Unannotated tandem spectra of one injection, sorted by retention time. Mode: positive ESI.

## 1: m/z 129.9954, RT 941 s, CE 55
mass/charge: 86.097; 88.113; 89.116
height: 4; 100; 2

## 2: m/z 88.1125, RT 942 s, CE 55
mass/charge: 53.003; 61.029; 70.066; 70.069; 72.045; 72.998; 88.113
height: 4; 19; 7; 1; 14; 1; 100

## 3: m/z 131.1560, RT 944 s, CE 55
mass/charge: 51.079; 86.097; 88.113; 89.116; 98.895; 104.080
height: 2; 2; 100; 12; 2; 2

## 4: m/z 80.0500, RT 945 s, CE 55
mass/charge: 53.039; 63.999; 80.050
height: 3; 1; 100

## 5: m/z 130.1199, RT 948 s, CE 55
mass/charge: 86.097; 88.113; 89.116
height: 3; 100; 4

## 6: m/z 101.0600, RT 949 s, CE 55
mass/charge: 55.055; 58.066; 59.061; 60.045; 60.082; 69.034; 72.081; 73.065; 74.061; 74.097
height: 4; 35; 100; 7; 22; 5; 14; 26; 8; 78

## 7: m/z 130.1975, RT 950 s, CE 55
mass/charge: 86.097; 88.113; 89.116
height: 1; 100; 5

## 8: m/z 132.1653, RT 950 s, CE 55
mass/charge: 53.003; 86.097; 87.100; 88.113; 89.116; 90.119; 132.166
height: 2; 2; 4; 56; 100; 5; 12

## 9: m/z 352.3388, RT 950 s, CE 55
mass/charge: 61.011; 75.027; 77.042; 79.022; 91.058; 93.037; 95.016; 100.058; 105.073; 116.053
height: 10; 13; 83; 41; 67; 100; 19; 11; 10; 11

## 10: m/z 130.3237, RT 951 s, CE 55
mass/charge: 86.097; 88.113; 89.116
height: 2; 100; 5

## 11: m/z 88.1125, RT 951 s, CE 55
mass/charge: 53.003; 61.029; 70.066; 72.045; 73.103; 88.113
height: 2; 22; 1; 14; 2; 100

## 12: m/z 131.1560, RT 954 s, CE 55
mass/charge: 86.097; 88.113; 89.116
height: 3; 100; 10

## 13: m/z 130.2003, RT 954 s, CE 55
mass/charge: 86.097; 88.113; 89.116
height: 3; 100; 5

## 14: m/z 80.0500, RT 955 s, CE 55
mass/charge: 53.039; 63.999; 80.050
height: 3; 1; 100

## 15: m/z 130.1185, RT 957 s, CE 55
mass/charge: 86.097; 88.113; 89.116
height: 4; 100; 4

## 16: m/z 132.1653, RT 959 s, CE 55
mass/charge: 53.003; 86.097; 87.100; 88.113; 89.116; 90.119; 132.166
height: 1; 2; 3; 57; 100; 5; 11

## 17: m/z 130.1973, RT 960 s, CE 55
mass/charge: 86.097; 88.112; 89.116
height: 4; 100; 5

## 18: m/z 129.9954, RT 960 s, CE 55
mass/charge: 86.097; 88.113; 89.116
height: 3; 100; 2

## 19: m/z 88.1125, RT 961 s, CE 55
mass/charge: 56.048; 61.029; 70.066; 72.045; 88.113
height: 1; 29; 2; 15; 100

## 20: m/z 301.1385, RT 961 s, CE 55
mass/charge: 70.918; 98.651; 211.463
height: 90; 100; 98

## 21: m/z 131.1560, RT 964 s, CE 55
mass/charge: 88.113; 89.116
height: 100; 4

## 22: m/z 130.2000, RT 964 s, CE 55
mass/charge: 86.097; 88.113; 89.116
height: 2; 100; 2

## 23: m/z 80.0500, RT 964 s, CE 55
mass/charge: 53.039; 63.999; 80.050
height: 3; 1; 100

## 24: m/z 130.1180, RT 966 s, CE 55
mass/charge: 86.097; 88.113; 89.116
height: 3; 100; 4

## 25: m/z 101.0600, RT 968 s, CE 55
mass/charge: 55.055; 58.066; 59.061; 60.045; 60.082; 69.034; 72.081; 73.065; 74.061; 74.097
height: 6; 41; 100; 8; 26; 8; 17; 49; 10; 92

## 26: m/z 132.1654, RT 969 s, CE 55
mass/charge: 53.003; 86.097; 87.100; 88.113; 89.116; 90.113; 90.119; 132.166
height: 2; 2; 3; 59; 100; 1; 6; 11

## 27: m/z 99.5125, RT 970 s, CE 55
mass/charge: 53.039; 55.055; 57.034; 58.030; 58.066; 59.050; 69.034; 79.055; 81.070; 82.074
height: 4; 18; 4; 9; 7; 3; 4; 27; 100; 9

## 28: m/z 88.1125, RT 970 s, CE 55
mass/charge: 61.029; 72.045; 72.999; 88.113
height: 41; 10; 2; 100

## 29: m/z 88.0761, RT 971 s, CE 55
mass/charge: 53.003; 60.045; 61.029; 70.066; 71.050; 72.045; 88.076
height: 4; 3; 95; 11; 3; 25; 100

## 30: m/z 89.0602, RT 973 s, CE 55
mass/charge: 53.003; 61.029; 70.066; 72.045; 72.081; 72.938; 87.004; 89.060
height: 3; 100; 2; 39; 4; 2; 4; 2

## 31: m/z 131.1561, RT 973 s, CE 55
mass/charge: 86.097; 88.113; 89.116
height: 2; 100; 9

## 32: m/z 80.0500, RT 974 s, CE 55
mass/charge: 53.039; 63.999; 80.050
height: 4; 1; 100

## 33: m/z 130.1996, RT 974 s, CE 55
mass/charge: 86.097; 88.113; 89.116
height: 3; 100; 5

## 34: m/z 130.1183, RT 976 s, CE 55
mass/charge: 86.097; 88.113; 89.116
height: 3; 100; 3

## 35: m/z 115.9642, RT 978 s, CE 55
mass/charge: 55.055; 59.050; 72.045; 74.061; 74.097; 74.938; 75.027; 88.076; 92.948; 93.037
height: 12; 9; 8; 12; 43; 21; 24; 5; 13; 100

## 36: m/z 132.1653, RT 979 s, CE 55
mass/charge: 53.003; 86.097; 87.100; 88.113; 89.116; 90.119; 132.166
height: 1; 2; 3; 60; 100; 6; 11

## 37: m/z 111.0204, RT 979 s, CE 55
mass/charge: 55.055; 57.936; 69.071; 88.005; 89.002; 93.070; 97.010; 98.008; 106.015; 107.013
height: 12; 10; 18; 73; 23; 5; 100; 28; 13; 5

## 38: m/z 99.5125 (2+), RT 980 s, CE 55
mass/charge: 55.055; 57.034; 57.936; 58.030; 79.055; 81.070; 82.074; 88.005; 97.010; 115.964
height: 15; 4; 3; 4; 24; 100; 10; 4; 6; 8

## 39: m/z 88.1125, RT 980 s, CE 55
mass/charge: 53.003; 61.029; 69.070; 70.066; 71.050; 72.045; 73.020; 74.998; 88.113
height: 2; 63; 1; 2; 2; 15; 1; 2; 100

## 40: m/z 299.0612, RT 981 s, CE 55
mass/charge: 73.047; 91.058; 93.055; 225.042; 266.999; 267.999; 268.997; 283.030; 284.031; 285.028
height: 9; 100; 10; 8; 28; 43; 43; 22; 35; 35

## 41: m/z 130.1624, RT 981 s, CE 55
mass/charge: 74.874; 86.097; 88.113; 89.116; 130.159
height: 1; 2; 100; 4; 72

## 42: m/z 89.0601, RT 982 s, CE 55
mass/charge: 61.029; 62.033; 70.066; 71.941; 72.045; 72.938; 74.998; 84.004; 87.004; 89.060
height: 100; 2; 2; 2; 20; 3; 2; 2; 3; 2

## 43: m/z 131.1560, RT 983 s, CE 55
mass/charge: 64.052; 86.097; 88.113; 89.116
height: 2; 2; 100; 13

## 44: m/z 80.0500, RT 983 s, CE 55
mass/charge: 53.039; 61.011; 63.998; 80.050
height: 5; 1; 2; 100

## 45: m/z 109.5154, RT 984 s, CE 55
mass/charge: 55.055; 67.055; 69.071; 79.055; 81.061; 81.070; 82.066; 82.074; 87.005; 105.004
height: 12; 100; 5; 13; 5; 27; 5; 5; 23; 6

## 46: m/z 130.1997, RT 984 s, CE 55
mass/charge: 86.097; 88.113; 89.116
height: 2; 100; 3

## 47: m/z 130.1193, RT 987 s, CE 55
mass/charge: 86.097; 88.113; 89.116
height: 3; 100; 4

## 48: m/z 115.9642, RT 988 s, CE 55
mass/charge: 55.055; 57.936; 74.097; 74.938; 75.027; 75.936; 92.948; 93.037; 93.946; 115.964
height: 6; 21; 13; 100; 30; 17; 25; 58; 4; 10

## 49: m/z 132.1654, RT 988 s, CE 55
mass/charge: 58.933; 59.931; 86.097; 87.100; 88.113; 89.116; 90.119; 97.010; 118.967; 132.166
height: 2; 4; 2; 3; 58; 100; 6; 2; 2; 12

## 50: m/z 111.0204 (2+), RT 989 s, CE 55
mass/charge: 88.005; 88.503; 89.002; 97.010; 98.007; 115.964; 116.962; 116.972; 117.960; 133.974
height: 92; 47; 21; 100; 29; 68; 11; 18; 19; 22

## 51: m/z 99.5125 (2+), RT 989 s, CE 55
mass/charge: 55.055; 57.936; 79.055; 81.070; 88.005; 97.010; 98.008; 115.964; 116.972; 117.960
height: 21; 16; 21; 100; 21; 20; 11; 26; 9; 10

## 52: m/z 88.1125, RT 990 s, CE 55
mass/charge: 54.938; 61.029; 69.070; 70.066; 71.941; 72.045; 74.938; 74.998; 84.003; 88.113
height: 1; 100; 2; 2; 10; 12; 2; 20; 11; 61

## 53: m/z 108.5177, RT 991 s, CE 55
mass/charge: 54.043; 55.055; 66.953; 66.956; 67.055; 79.055; 80.058; 81.070; 96.053
height: 4; 4; 2; 2; 29; 21; 100; 13; 5

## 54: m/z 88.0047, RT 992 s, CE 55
mass/charge: 54.938; 61.029; 69.071; 70.066; 71.941; 72.045; 72.999; 74.938; 74.998; 84.003
height: 1; 100; 8; 2; 13; 8; 2; 3; 26; 17

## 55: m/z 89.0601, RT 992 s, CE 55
mass/charge: 61.029; 71.050; 71.941; 72.045; 72.081; 72.938; 74.998; 84.003; 87.004; 89.060
height: 100; 3; 21; 8; 3; 7; 33; 17; 7; 4

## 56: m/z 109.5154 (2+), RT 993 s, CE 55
mass/charge: 67.055; 68.983; 81.070; 86.506; 86.993; 87.005; 100.025; 105.004; 112.967; 118.035
height: 100; 39; 35; 54; 59; 38; 62; 81; 32; 19

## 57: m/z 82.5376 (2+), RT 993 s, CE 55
mass/charge: 55.055; 56.966; 59.522; 67.511; 68.527; 71.030; 76.516; 80.035; 80.058; 100.025
height: 100; 45; 22; 8; 8; 49; 9; 18; 16; 16

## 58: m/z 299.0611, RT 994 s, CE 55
mass/charge: 73.047; 91.058; 225.043; 266.999; 267.999; 268.996; 283.029; 284.032; 285.027; 299.062
height: 43; 100; 10; 31; 46; 59; 22; 46; 39; 14

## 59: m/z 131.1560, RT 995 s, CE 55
mass/charge: 58.968; 60.020; 86.097; 88.113; 89.116
height: 2; 2; 3; 100; 11

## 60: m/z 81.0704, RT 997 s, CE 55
mass/charge: 53.003; 53.039; 54.043; 55.055; 56.966; 65.039; 65.994; 66.047; 79.055; 81.070
height: 3; 18; 2; 1; 43; 3; 1; 2; 74; 100

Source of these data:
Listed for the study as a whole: Human (Intestinal bacteria), Mouse (Intestinal bacteria), Bacteroides (B.fragilis and B.thetaiotaomicron)
MS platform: Thermo Q-Exactive HF
Material: culture medium supernatant
Method: Fmoc-derivatization-LC-HRMS
Time: 24 h
Treatment: 13C-labelled inulin tracer
Study: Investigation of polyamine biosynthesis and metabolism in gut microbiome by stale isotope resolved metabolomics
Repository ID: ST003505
